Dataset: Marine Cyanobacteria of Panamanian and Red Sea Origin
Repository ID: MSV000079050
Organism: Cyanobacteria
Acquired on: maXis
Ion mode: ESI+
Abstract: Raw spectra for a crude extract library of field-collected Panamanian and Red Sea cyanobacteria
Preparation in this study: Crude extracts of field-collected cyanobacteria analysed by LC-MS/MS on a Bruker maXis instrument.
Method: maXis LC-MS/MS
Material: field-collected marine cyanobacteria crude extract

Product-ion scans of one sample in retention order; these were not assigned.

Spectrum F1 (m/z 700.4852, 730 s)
700.476,100
320.150,39
528.330,16
640.456,16
274.142,15
588.351,12
256.135,10
246.147,9
302.139,9
641.457,8
529.334,8
321.154,8
228.138,7
292.154,6
257.139,4
416.204,4
642.469,4
317.172,4
589.357,4
698.661,3
275.143,3
530.333,3
284.129,3
698.606,3
322.160,3
229.124,3
697.598,2
417.206,2

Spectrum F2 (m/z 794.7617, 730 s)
794.753,100
792.738,25
792.513,8
791.719,6
122.097,5
323.112,5
791.482,4
792.875,4
197.130,3
246.189,3
535.767,3
338.103,3
288.159,3
791.571,3
334.184,3
737.510,3
261.118,3
120.082,3
186.122,3
456.317,3
427.239,3
446.410,3
648.784,3
790.666,3
613.357,2
749.068,2
305.103,2
144.080,2

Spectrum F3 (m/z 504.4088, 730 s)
504.402,100
97.054,7
180.099,6
203.969,6
501.340,6
177.970,5
502.456,5
205.965,5
373.233,4
159.122,4
226.101,3
473.425,3
502.378,3
175.968,3
479.198,3
502.852,3
248.007,3
406.423,3
501.399,3
485.436,3

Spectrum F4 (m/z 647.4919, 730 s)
647.485,100
117.092,16
645.540,15
645.465,12
632.629,10
141.049,9
630.306,9
644.439,9
278.284,8
439.254,8
393.302,8
250.249,8
633.648,8
155.071,7
262.067,7
639.361,7
645.618,7
644.528,7
215.135,7
279.291,6
346.269,6
171.062,5
238.258,5
336.305,5
426.408,5
142.939,5
447.300,5
297.111,5

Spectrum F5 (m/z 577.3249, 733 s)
535.271,100
577.318,66
536.275,40
507.277,21
435.256,9
461.233,9
447.219,7
508.278,7
537.277,7
534.261,4
533.247,4

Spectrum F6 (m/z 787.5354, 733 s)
787.529,100
785.753,25
784.748,18
726.494,14
346.161,13
727.521,12
783.748,12
320.148,11
109.072,11
474.376,10
785.396,9
783.617,9
785.590,8
784.506,8
784.598,8
785.494,7
108.082,7
784.179,7
614.397,6
674.388,6
614.352,6
507.305,5
785.685,5
293.172,5
615.373,5
364.175,5
705.560,5
785.640,5

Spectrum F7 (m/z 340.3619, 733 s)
340.358,100
338.343,24
256.258,10
111.084,9
209.193,7
86.122,7
199.101,7
312.327,6
338.189,5

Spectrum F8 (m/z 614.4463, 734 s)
614.438,100
502.314,17
390.187,9
503.317,6
133.103,5
372.181,5
612.487,5
275.202,4
446.250,4
611.442,3
241.073,3
612.609,3
583.376,3
611.473,3
600.455,3
148.117,3
351.214,3
611.308,3
611.630,3
189.157,3
122.100,3
160.091,3
391.196,3
187.118,2
207.138,2
559.396,2
605.440,2
255.268,2

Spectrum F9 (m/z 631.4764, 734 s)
631.471,100
589.419,20
543.417,19
142.935,17
628.597,15
517.366,14
629.269,14
547.373,14
404.319,13
193.098,12
544.422,12
590.416,11
115.087,10
629.579,10
488.124,10
291.134,9
521.310,9
598.460,8
529.370,8
418.917,7
292.272,7
520.321,7
587.225,7
123.119,7
501.381,7
323.173,7
518.535,7
160.948,7

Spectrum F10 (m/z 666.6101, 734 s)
666.601,100
663.357,94
664.359,94
535.276,34
577.317,33
536.276,32
446.384,26
578.322,25
533.252,24
575.305,22
664.668,14
576.298,13
663.438,10
173.156,10
534.265,10
664.561,10
663.651,9
663.520,8
594.038,8
279.179,8
663.418,7
425.272,7
456.361,7
579.346,7
144.099,7
261.234,7
367.225,7
646.642,7

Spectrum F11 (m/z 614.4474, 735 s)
614.441,100
502.314,38
390.189,16
503.320,15
391.192,7
372.181,6
504.321,5
446.252,4
611.632,3
559.389,2
428.240,2
146.118,2
612.615,2
611.559,2
392.189,2
558.375,2
599.436,2

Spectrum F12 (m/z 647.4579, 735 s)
647.451,100
535.324,16
423.200,6
424.203,5
536.330,5
645.610,4
644.550,3
645.556,3
503.237,3
278.289,2
517.313,2
537.326,2
538.369,2
405.193,2
645.493,2
633.621,2
632.627,2
550.248,2
609.303,2
629.493,2
644.447,2
549.245,2
272.199,2
369.229,2
111.042,2
205.082,2
187.070,2
194.129,2

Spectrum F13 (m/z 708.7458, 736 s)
708.738,100
706.724,49
705.701,7
706.605,5
297.096,3
706.464,3
236.152,3
365.267,3
474.383,3
706.498,2
162.113,2
207.098,2

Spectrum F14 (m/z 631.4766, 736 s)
631.470,100
543.413,19
629.469,14
628.587,14
293.285,12
589.422,12
485.380,12
193.119,10
545.429,10
529.361,10
351.299,10
628.458,10
629.516,9
209.091,8
590.429,8
530.371,8
404.316,8
115.086,7
420.310,7
629.595,7
544.416,7
114.054,7
547.367,7
548.377,7
142.939,6
360.319,6
471.359,6
150.087,6

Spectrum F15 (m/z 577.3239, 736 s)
577.320,100
535.270,37
536.277,20
557.471,11
507.278,9
537.270,9
574.473,9
161.133,8
447.223,8
574.515,8
538.465,7
463.296,7
506.228,7
272.243,6
575.298,5
171.119,5
435.252,5
436.255,5
575.538,5
549.317,5
227.189,5
163.146,5
501.816,5
556.484,4
479.775,4
574.319,4
575.592,4
329.289,4

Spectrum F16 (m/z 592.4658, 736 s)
276.125,100
350.196,59
202.125,42
294.135,41
204.141,35
121.065,24
351.204,23
147.116,22
174.130,17
150.092,17
105.071,16
590.439,16
590.526,16
277.122,15
248.132,15
205.143,15
311.156,14
142.050,13
589.433,12
157.097,10
193.124,10
135.079,9
220.138,9
352.262,9
119.055,9
590.288,9
177.128,9
254.236,8

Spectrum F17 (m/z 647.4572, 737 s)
647.452,100
535.323,19
536.323,6
405.183,5
645.484,4
424.199,4
645.605,4
278.288,3
645.450,3
523.270,3
517.317,2
563.305,2
294.062,2
632.637,2
644.592,2
384.220,2
423.200,2
252.147,2
535.137,2
421.234,2
581.317,2
395.214,2
486.318,2
609.315,2
549.250,2
518.319,2
538.351,2
215.089,2

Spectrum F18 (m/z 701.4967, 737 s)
701.496,100
528.325,26
640.454,21
589.384,17
588.347,16
274.143,16
683.268,15
320.147,14
699.560,14
614.250,14
698.665,13
597.261,13
460.316,11
537.205,11
526.178,11
641.455,10
698.487,10
256.131,10
376.173,10
572.218,10
228.138,9
624.257,9
459.322,9
528.187,9
699.661,9
118.120,9
535.194,9
699.602,9

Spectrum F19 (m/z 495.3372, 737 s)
181.052,100
493.356,96
199.062,77
255.121,57
492.452,49
109.062,48
270.317,47
493.220,38
163.078,33
247.210,32
493.477,30
394.421,26
455.306,25
478.461,25
459.483,25
201.864,24

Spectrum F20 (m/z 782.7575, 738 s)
782.753,100
780.736,43
144.076,13
236.149,13
328.151,13
346.165,13
705.544,13
779.507,10
122.097,9
779.730,9
780.511,9
256.167,8
184.075,8
779.555,8
780.811,8
614.381,8
727.538,8
778.671,8
254.169,7
146.119,7
232.153,6
172.093,6
613.361,6
194.140,6
615.421,6
636.649,6
778.725,6
347.162,6

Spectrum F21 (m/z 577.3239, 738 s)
577.319,100
535.270,96
536.274,56
507.278,29
575.420,14
447.217,13
574.398,13
507.234,11
534.260,11
537.268,11
575.295,11
574.519,10
435.258,10
461.233,8
574.487,8
201.169,8
434.245,8
575.382,8
462.241,8
111.044,8
291.141,7
575.528,7
142.938,7
549.329,7
561.512,7
57.027,6
146.116,6
508.275,6

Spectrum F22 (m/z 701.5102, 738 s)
701.506,100
698.594,24
589.376,22
365.265,21
699.674,18
459.323,18
699.599,18
108.080,17
699.639,16
699.489,13
699.539,12
274.137,11
109.079,11
590.384,11
376.168,11
488.292,10
641.449,9
699.425,8
698.490,8
375.187,8
460.311,8
262.141,8
640.447,8
256.128,7
444.199,7
636.640,7
261.134,7
505.333,7

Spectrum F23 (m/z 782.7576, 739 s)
782.751,100
780.736,53
779.712,21
346.164,16
639.676,16
328.168,14
282.155,13
779.515,13
236.147,12
779.660,12
638.661,11
122.093,11
705.544,10
780.632,10
403.076,9
300.162,9
131.112,9
310.097,9
333.297,9
449.327,9
767.613,9
170.152,9
254.156,8
98.064,8
706.544,7
778.695,7
616.436,7
323.157,7

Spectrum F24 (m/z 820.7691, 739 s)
820.762,100
818.750,56
818.650,46
420.208,17
594.405,15
817.577,15
146.119,14
324.146,13
188.108,11
816.840,10
677.105,10
817.738,10
669.475,10
306.129,10
818.567,10
360.176,9
464.280,9
675.729,9
552.654,9
110.099,9
421.277,8
737.456,8
816.568,8
268.112,8
297.100,8
438.307,8
147.120,7
818.501,7

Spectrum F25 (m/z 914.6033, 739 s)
914.590,100
351.108,88
635.287,49
575.261,48
146.116,42
857.611,30
636.286,27
911.835,25
855.568,24
912.841,21
215.108,20
911.596,20
630.315,20
911.734,19
323.114,19
912.628,19
858.620,18
911.652,17
199.157,16
597.749,16
641.268,16
912.580,16
122.117,15
637.298,15
259.176,15
713.565,15
854.557,15
227.072,14

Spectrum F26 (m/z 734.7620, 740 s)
734.754,100
732.736,38
474.380,9
146.118,6
731.725,5
236.149,4
732.574,4
498.375,3
730.714,3
475.382,3
673.469,2
561.345,2
456.363,2
480.360,2
732.633,2

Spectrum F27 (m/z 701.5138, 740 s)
701.503,100
698.599,41
698.654,35
365.266,34
699.488,33
274.146,30
699.628,28
460.368,27
442.354,25
599.206,23
236.148,23
320.146,22
256.129,21
588.343,19
697.638,19
634.617,19
573.223,19
591.404,17
697.527,17
333.144,17
429.241,17
488.308,16
459.321,16
494.761,15
699.671,15
661.427,14
698.543,13
699.728,13

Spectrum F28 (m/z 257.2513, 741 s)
257.249,100
215.199,14
173.150,13
145.122,12
139.113,6
159.142,6
201.188,6
125.091,6
153.124,6
237.226,5

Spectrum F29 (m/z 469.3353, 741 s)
469.330,100
467.376,13
329.175,9
466.244,7
467.198,7
467.320,7
292.119,6
446.428,5

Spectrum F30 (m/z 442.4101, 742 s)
442.406,100
440.423,19
176.072,17
422.435,17
424.397,8
109.099,7
153.125,7
176.053,6
146.095,6
312.267,6
223.116,6
405.409,6
440.387,6
425.406,5
423.441,4
440.471,4

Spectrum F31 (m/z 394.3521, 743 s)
394.346,100
134.096,19
322.253,5
323.261,4
268.182,3
135.100,2
392.160,2
183.117,1
224.153,1
269.184,1
252.166,1
282.220,1
149.023,1
211.146,1
209.138,1
336.267,1

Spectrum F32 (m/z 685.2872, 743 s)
685.279,100
607.246,17
593.195,13
667.265,13
565.200,12
608.254,10
682.594,9
668.267,8
669.269,8
625.224,8
635.240,7
446.386,7
609.248,7
595.194,6
682.725,6
643.224,6
537.204,6
188.071,5
566.203,5
683.619,5
557.221,5
636.246,5
567.208,5
519.194,5
547.224,5
549.200,5
594.198,5
599.260,5

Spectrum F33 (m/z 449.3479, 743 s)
449.342,100
149.023,44
187.076,31
141.164,15
253.120,14
171.079,13
225.125,12
198.066,12
225.092,12
238.095,12
199.080,11
169.063,10
224.082,9
241.128,8
188.085,7
211.110,7
447.361,7
307.192,6
211.071,6
167.031,6
185.097,6
239.110,5
179.082,5
213.091,5
196.087,5
221.108,5
140.160,5
197.062,4

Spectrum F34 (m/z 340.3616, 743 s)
340.357,100
257.248,15
338.340,14
258.248,7
214.216,7
275.259,5
338.229,5
230.111,4
107.083,4
254.317,4
304.311,3
102.091,3
219.209,3
237.217,3
219.175,3
276.258,3
322.314,3

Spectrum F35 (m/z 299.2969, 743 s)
257.247,100
275.257,28
258.250,20
219.196,7
131.102,5
173.153,5
184.116,4

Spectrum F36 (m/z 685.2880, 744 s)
685.280,100
607.249,42
667.270,25
565.201,20
593.197,17
668.273,13
609.247,13
608.250,12
625.222,12
635.241,10
669.268,10
567.199,8
549.203,7
537.205,7
566.204,7
626.223,6
643.231,5
595.194,5
636.247,5
519.194,5
637.242,5
594.198,4
583.210,4
539.203,4
627.221,4
610.246,4
507.195,4
670.270,4

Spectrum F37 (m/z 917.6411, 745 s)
917.638,100
469.330,67
914.596,52
915.602,37
470.327,22
913.581,21
914.645,21
591.258,15
575.258,14
351.109,13
857.616,13
428.413,12
806.520,12
146.117,11
636.281,11
913.700,11
634.289,11
745.475,10
559.239,10
407.165,10
637.315,10
312.156,9
329.168,9
913.856,9
817.590,9
199.202,8
324.117,8
465.245,8

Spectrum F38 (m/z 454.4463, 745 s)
451.351,100
413.260,97
451.191,79
229.102,73
415.294,66
452.408,65
452.370,54
156.095,53
159.116,52
98.057,49
222.091,47
435.217,44
352.349,40
286.250,39
188.140,37
202.153,34

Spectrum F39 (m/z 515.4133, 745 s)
193.120,100
515.409,91
237.111,41
194.125,16
238.113,5

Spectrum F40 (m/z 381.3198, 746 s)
381.316,100
340.358,14
214.138,12
241.161,10
253.163,10
183.118,9
211.151,6
341.365,6
155.084,6
227.138,6
254.163,5
268.183,5
223.151,5
209.133,5
169.103,5
195.116,5
171.116,5
215.142,5
225.158,5
379.205,5
173.091,5
229.153,5
159.114,4
251.179,4
161.135,4
187.142,4
201.137,3
145.098,3

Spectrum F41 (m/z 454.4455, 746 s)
454.441,100
126.055,14
121.102,12
98.058,11
452.434,8
452.513,7
135.984,6
415.302,5
144.063,5
435.228,5
452.392,4
452.297,4
187.043,3

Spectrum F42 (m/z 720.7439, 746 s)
720.740,100
718.721,37
717.706,24
236.150,18
718.547,16
717.545,13
716.707,9
551.281,8
607.341,8
717.496,8
488.394,7
716.283,7
610.371,7
486.389,6
262.174,6
241.132,6
313.155,6
717.412,6
213.141,6
342.246,6
718.443,6
535.278,5
700.530,5
146.117,5
283.154,5
716.610,5
442.361,5
710.907,5

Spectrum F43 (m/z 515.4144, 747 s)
515.409,100
193.121,84
237.111,34
194.124,11
238.113,8

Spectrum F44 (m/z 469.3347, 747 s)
469.330,100
467.372,96

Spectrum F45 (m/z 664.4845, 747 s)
664.478,100
662.494,25
661.488,23
492.330,20
552.352,19
278.143,18
661.640,18
262.141,15
440.223,14
662.644,14
380.199,14
662.577,12
493.346,12
396.231,12
173.077,11
334.201,11
234.150,10
264.274,10
447.331,9
421.261,8
437.268,8
381.213,8
235.159,8
660.637,8
397.242,8
290.218,7
644.650,7
280.150,7

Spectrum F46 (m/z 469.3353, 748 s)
469.330,100
467.371,97
393.331,10
467.227,4

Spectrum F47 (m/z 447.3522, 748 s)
149.024,100
141.166,30
445.352,21
150.027,19
307.191,18
187.076,16
289.176,11
121.028,10
167.037,10
308.190,10
191.143,10
142.167,8
447.348,8
211.073,8
211.110,7
58.911,7
142.047,6
238.096,6
115.079,6
121.099,6
197.107,6
329.206,6
207.082,5
224.078,5
254.134,5
185.056,5
445.304,5

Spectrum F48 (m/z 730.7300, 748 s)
730.720,100
728.704,42
729.227,20
727.521,12
713.215,9
727.691,9
728.595,8
728.528,6
726.682,6
468.324,5
500.397,5
712.240,5
651.189,5
711.663,4
681.200,4
714.219,4
622.386,4
653.196,4
654.194,4
97.066,4
165.136,4
449.284,3

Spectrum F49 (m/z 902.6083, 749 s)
902.597,100
900.585,46
349.128,28
899.604,22
331.120,18
842.573,15
303.128,15
843.576,12
785.502,12
786.496,12
845.539,11
313.107,11
370.160,11
285.108,10
846.543,9
840.568,9
567.214,9
841.580,9
321.132,9
839.573,8
350.132,8
899.757,8
334.216,8
343.166,8
479.254,8
787.479,8
332.130,7
424.194,7

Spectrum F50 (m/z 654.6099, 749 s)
654.601,100
651.455,27
652.649,14
428.421,13
341.182,11
376.216,10
651.599,10
395.284,9
652.549,9
140.021,9
264.273,8
192.114,8
236.152,7
651.645,7
474.340,7
145.109,7
227.080,7
652.321,7
197.133,7
162.069,7
269.266,7
357.236,7
375.244,7
652.461,6
257.124,6
162.111,6
609.399,6
144.105,6

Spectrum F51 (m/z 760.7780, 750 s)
760.767,100
758.748,41
757.738,24
756.736,21
474.378,15
757.544,6
524.394,6
236.153,6
758.561,5
498.373,3
525.394,3
475.378,3
502.416,2
647.429,2
691.690,2
184.102,2
105.071,2
456.367,2
506.384,2
122.097,2
300.195,2
500.391,2
424.281,2
542.294,2
757.647,2
412.379,2
535.330,2
663.453,2
